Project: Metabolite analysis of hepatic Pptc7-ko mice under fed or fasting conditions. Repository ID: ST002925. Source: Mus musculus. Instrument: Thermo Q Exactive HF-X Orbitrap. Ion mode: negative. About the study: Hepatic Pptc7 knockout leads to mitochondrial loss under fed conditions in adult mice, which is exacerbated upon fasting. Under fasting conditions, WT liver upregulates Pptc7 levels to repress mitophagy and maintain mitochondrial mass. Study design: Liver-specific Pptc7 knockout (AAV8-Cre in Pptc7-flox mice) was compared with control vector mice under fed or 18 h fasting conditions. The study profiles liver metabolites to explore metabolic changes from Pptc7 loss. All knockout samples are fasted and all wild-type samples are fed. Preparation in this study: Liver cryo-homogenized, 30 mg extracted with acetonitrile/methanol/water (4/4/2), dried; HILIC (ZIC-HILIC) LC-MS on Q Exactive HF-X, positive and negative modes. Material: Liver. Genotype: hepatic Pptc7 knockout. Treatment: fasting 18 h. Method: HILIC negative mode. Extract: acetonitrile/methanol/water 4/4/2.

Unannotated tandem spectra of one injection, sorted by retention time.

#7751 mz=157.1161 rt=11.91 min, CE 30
over 10%: m/z 59.0128

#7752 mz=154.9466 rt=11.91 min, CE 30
over 10%: m/z 59.0127,154.9465

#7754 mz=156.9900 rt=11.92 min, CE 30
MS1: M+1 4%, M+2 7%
over 10%: m/z 59.0127
up to 10%: m/z 58.9834

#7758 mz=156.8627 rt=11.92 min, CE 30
over 10%: m/z 59.0127

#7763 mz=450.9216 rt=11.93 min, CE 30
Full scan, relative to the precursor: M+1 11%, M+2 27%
over 10%: m/z 59.0127,156.9900

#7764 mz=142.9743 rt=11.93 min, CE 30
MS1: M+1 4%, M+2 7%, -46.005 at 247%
over 10%: m/z 59.0127,61.0171

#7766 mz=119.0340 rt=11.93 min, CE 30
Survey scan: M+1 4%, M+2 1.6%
over 10%: m/z 56.7977,61.7185,62.6074,63.3071,65.4548,66.8849,67.2648,76.2560,94.0288,110.7611

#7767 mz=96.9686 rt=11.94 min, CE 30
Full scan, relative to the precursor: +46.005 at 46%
over 10%: m/z 78.9580,96.9686

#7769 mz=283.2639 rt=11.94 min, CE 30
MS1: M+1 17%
over 10%: m/z 283.2643
up to 10%: m/z 156.0768,265.0711

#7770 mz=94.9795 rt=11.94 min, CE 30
over 10%: m/z 76.9690,94.9796

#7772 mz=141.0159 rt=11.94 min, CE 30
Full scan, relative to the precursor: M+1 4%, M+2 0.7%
over 10%: m/z 59.0127
up to 10%: m/z 59.4366,65.3750,102.3350,116.3879,137.0645

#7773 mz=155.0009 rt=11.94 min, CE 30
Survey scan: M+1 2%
over 10%: m/z 59.0127
up to 10%: m/z 58.9834

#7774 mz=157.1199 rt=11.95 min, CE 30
over 10%: m/z 59.0127

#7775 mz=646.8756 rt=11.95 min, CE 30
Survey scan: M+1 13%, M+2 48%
over 10%: m/z 59.0127,156.9900

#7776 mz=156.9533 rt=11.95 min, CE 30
over 10%: m/z 59.0127

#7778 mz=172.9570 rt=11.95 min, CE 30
over 10%: m/z 154.9465,172.9572

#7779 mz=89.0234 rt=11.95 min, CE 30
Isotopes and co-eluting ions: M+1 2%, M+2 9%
over 10%: m/z 89.0234
up to 10%: m/z 52.0132,71.0128,85.8768,85.8804,87.0077

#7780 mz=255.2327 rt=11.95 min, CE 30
over 10%: m/z 59.0128,156.9901,255.2329

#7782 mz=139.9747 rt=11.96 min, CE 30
over 10%: m/z 59.0127

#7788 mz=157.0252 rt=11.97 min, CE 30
over 10%: m/z 59.0127

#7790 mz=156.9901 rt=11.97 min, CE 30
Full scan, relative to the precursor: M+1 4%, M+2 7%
over 10%: m/z 59.0127

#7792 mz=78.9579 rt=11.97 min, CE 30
over 10%: m/z 78.9580
up to 10%: m/z 78.9126,79.0020,79.0050

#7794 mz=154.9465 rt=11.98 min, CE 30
over 10%: m/z 59.0127,154.9465
up to 10%: m/z 58.9834

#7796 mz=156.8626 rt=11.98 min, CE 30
over 10%: m/z 143.4694

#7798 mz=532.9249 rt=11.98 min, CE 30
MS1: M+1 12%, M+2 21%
over 10%: m/z 59.0127,141.0160,156.9900

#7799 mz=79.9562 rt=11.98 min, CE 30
over 10%: m/z 79.9563
up to 10%: m/z 79.9101,80.0014

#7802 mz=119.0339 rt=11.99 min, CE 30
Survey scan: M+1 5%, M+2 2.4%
over 10%: m/z 52.1161,52.7076,54.8122,57.2504,65.1496,86.6354

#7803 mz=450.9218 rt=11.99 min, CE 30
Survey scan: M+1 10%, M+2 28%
over 10%: m/z 59.0127,156.9900

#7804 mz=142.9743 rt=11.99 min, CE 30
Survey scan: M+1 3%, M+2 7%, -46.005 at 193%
over 10%: m/z 59.0128,61.0171,63.0289,70.9822,135.8512

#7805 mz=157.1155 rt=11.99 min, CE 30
over 10%: m/z 59.0128

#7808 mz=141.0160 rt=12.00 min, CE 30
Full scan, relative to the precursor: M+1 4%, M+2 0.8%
over 10%: m/z 59.0127
up to 10%: m/z 50.8500,54.3462,63.7884,81.9994,106.2731,107.4257,111.6716,139.4055

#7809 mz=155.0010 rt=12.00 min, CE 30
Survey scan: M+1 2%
over 10%: m/z 59.0127
up to 10%: m/z 58.9834

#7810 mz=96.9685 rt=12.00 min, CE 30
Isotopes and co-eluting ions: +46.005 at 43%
over 10%: m/z 78.9581,96.9686

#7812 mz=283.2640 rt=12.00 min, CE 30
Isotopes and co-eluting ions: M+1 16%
over 10%: m/z 283.2642
up to 10%: m/z 282.9530

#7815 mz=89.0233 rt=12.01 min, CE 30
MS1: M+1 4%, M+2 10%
over 10%: m/z 89.0234
up to 10%: m/z 71.0127,87.0078

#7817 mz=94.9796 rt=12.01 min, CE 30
over 10%: m/z 76.9689,94.9795

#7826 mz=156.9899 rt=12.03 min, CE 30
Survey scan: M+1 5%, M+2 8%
over 10%: m/z 59.0127

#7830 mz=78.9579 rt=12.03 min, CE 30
over 10%: m/z 78.9579
up to 10%: m/z 78.9121,79.0023

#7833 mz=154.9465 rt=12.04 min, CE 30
over 10%: m/z 59.0127,154.9465
up to 10%: m/z 58.9834

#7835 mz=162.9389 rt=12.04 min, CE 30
over 10%: m/z 61.9873

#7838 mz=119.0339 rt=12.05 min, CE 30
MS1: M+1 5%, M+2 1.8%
over 10%: m/z 59.0127,63.9994,97.9576,108.0411

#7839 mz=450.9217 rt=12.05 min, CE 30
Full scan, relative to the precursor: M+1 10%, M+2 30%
over 10%: m/z 59.0127,156.9899,194.9392,254.9063
up to 10%: m/z 172.9570,274.9056,292.8626,292.9172,310.8731,352.8284,370.8394,370.8683,390.8392

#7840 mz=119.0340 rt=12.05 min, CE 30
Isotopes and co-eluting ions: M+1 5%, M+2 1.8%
over 10%: m/z 62.9282,89.9869,94.0285,116.1509

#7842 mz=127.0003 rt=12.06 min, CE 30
over 10%: m/z 52.9156,59.0127

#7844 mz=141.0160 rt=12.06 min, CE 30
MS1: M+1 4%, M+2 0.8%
over 10%: m/z 59.0127
up to 10%: m/z 74.9931,85.8822,118.8910,123.8972

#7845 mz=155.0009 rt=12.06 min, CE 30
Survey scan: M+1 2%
over 10%: m/z 59.0127
up to 10%: m/z 58.9834

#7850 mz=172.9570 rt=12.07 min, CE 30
over 10%: m/z 154.9465,172.9571

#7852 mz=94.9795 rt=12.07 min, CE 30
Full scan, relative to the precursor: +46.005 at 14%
over 10%: m/z 76.9689,94.9796

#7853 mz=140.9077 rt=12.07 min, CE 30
over 10%: m/z 59.0127
up to 10%: m/z 50.3984,54.6755,57.3763,82.9838,84.7216,85.8806,94.3992,95.2174,95.6870,127.6451,135.2503

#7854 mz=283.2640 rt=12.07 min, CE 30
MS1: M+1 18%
over 10%: m/z 283.2641
up to 10%: m/z 59.0127,78.9580,200.9541,201.0250

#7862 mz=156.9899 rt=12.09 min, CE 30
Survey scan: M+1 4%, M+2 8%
over 10%: m/z 59.0127

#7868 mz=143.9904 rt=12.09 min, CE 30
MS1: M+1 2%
over 10%: m/z 61.9872
up to 10%: m/z 111.0645,128.0108

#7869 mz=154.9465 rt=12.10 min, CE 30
over 10%: m/z 59.0127,154.9466
up to 10%: m/z 58.9834

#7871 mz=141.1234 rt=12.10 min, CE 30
over 10%: m/z 59.0127
up to 10%: m/z 67.8865,71.9602,85.8796,99.0513,134.9924

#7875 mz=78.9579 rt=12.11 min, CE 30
over 10%: m/z 78.9580
up to 10%: m/z 78.9119,78.9178,79.0026

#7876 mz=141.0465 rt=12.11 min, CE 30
over 10%: m/z 59.0128
up to 10%: m/z 54.9694,92.8637,98.1212

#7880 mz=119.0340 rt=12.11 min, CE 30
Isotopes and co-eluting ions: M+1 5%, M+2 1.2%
over 10%: m/z 61.4689,75.8139,79.4992,82.1438,84.9825,87.7556,88.6033,94.0289,107.2745

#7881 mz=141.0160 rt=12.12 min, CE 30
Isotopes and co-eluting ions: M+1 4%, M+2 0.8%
over 10%: m/z 59.0127
up to 10%: m/z 76.9572,83.9151,85.9259,113.0593,117.0348,133.0482,135.1337

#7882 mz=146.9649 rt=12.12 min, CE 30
over 10%: m/z 61.9872
up to 10%: m/z 107.1200,134.1368,146.9655

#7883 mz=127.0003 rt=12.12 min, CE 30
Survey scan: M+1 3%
over 10%: m/z 59.0127,79.9298,86.9944,100.0163,124.1450

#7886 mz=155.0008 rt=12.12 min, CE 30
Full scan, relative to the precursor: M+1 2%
over 10%: m/z 59.0127
up to 10%: m/z 58.9834

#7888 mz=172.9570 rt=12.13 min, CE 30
over 10%: m/z 154.9466,172.9572

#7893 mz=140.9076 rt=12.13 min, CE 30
over 10%: m/z 59.0127
up to 10%: m/z 50.6790,56.4300,57.1981,68.4011,83.7067,86.3000,89.4888,94.4346,121.1073,128.3871

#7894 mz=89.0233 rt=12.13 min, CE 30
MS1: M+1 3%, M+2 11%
over 10%: m/z 89.0234
up to 10%: m/z 59.9388,71.0128,85.0854,87.0079

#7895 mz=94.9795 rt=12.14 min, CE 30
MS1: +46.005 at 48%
over 10%: m/z 76.9690,94.9796

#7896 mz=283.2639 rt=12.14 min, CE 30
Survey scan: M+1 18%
over 10%: m/z 78.9580,200.9541,283.2642
up to 10%: m/z 59.0127,141.0157,201.0251

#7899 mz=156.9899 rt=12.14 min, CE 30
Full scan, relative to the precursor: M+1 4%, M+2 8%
over 10%: m/z 59.0127

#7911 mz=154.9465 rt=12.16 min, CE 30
over 10%: m/z 59.0127,154.9465

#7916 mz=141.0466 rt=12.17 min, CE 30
over 10%: m/z 59.0128
up to 10%: m/z 77.0261,84.1206,125.1597

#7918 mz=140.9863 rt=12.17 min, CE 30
over 10%: m/z 59.0127

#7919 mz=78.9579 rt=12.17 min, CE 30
over 10%: m/z 78.9580
up to 10%: m/z 78.9126,78.9178

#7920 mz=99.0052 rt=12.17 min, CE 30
over 10%: m/z 59.0128
up to 10%: m/z 80.9622,99.0080

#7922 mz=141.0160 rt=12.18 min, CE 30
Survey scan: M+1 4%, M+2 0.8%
over 10%: m/z 59.0127
up to 10%: m/z 61.1249,63.3047,72.9141,75.0275,85.1790,87.3845,111.8145,131.2038

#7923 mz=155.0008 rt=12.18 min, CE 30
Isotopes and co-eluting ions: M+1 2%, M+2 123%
over 10%: m/z 59.0127
